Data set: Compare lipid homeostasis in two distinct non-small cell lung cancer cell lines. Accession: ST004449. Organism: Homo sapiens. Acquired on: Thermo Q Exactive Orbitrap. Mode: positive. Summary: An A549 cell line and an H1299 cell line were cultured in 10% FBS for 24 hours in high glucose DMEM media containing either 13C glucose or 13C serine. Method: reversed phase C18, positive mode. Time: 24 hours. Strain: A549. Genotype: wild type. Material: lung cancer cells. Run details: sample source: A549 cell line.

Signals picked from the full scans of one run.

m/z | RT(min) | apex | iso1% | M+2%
306.0749 | 17.73 | 3.1e5 | - | -
308.0906 | 17.77 | 2.2e6 | 13 | 18
340.0804 | 17.79 | 2.4e5 | 17 | 20
262.0504 | 17.87 | 4.9e5 | - | -
330.0728 | 18.02 | 3.4e5 | 14 | 5
237.0787 | 18.53 | 4.6e5 | - | -
299.0757 | 18.80 | 7.9e5 | - | -
283.0301 | 18.82 | 4.3e5 | - | -
283.0472 | 18.92 | 1.5e6 | - | -
229.0184 | 18.96 | 3.1e5 | - | -
225.0593 | 18.96 | 2.3e6 | - | -
208.0313 | 19.01 | 2.5e5 | 10 | -
207.0320 | 19.01 | 1.6e6 | - | -
282.0503 | 19.07 | 2.4e6 | - | -
227.0390 | 19.07 | 1.0e6 | - | -
209.0113 | 19.08 | 1.2e6 | - | -
300.0762 | 19.09 | 2.6e5 | - | -
302.0561 | 19.11 | 5.4e5 | - | -
228.0206 | 19.16 | 4.0e5 | - | -
227.0215 | 19.17 | 2.6e6 | - | -
411.3459 | 19.18 | 9.5e5 | - | -
369.3506 | 19.18 | 3.6e5 | - | -
355.2833 | 19.19 | 3.5e5 | - | -
224.0629 | 19.32 | 3.3e6 | 8 | -
226.0413 | 19.33 | 1.3e6 | 11 | -
383.3147 | 19.36 | 1.3e6 | - | -
229.0008 | 19.37 | 3.1e5 | - | -
412.3493 | 19.53 | 2.9e5 | - | -
384.3180 | 19.61 | 3.2e5 | - | -
439.3772 | 19.90 | 2.4e5 | - | -
381.0792 | 20.06 | 8.6e5 | - | -
362.0628 | 20.06 | 4.3e5 | - | -
344.9844 | 20.06 | 4.1e5 | - | -
262.9813 | 20.06 | 3.9e5 | - | -
378.0576 | 20.06 | 3.8e5 | - | -
253.2386 | 20.06 | 2.4e5 | - | -
338.9674 | 20.07 | 7.2e5 | - | -
292.9858 | 20.07 | 3.9e5 | - | -
356.0757 | 20.07 | 3.3e5 | 14 | 23
380.9555 | 20.07 | 2.5e5 | - | -
322.0701 | 20.07 | 2.2e5 | 17 | 20
256.9645 | 20.07 | 1.8e6 | - | -
274.9751 | 20.07 | 1.7e6 | - | -
572.4886 | 20.32 | 7.1e5 | 37 | -
601.5233 | 20.32 | 2.7e5 | - | -
600.5200 | 20.34 | 7.0e5 | - | -
206.0554 | 20.34 | 3.6e5 | 7 | -
299.0760 | 20.39 | 5.7e5 | - | -
237.0788 | 20.40 | 4.5e5 | - | -
299.0758 | 20.85 | 8.9e5 | - | -
299.0758 | 21.65 | 9.4e5 | - | -
299.0760 | 23.12 | 9.9e5 | - | -
299.0759 | 23.25 | 1.0e6 | - | -
299.0760 | 23.60 | 1.0e6 | - | -
299.0760 | 23.87 | 1.0e6 | - | -
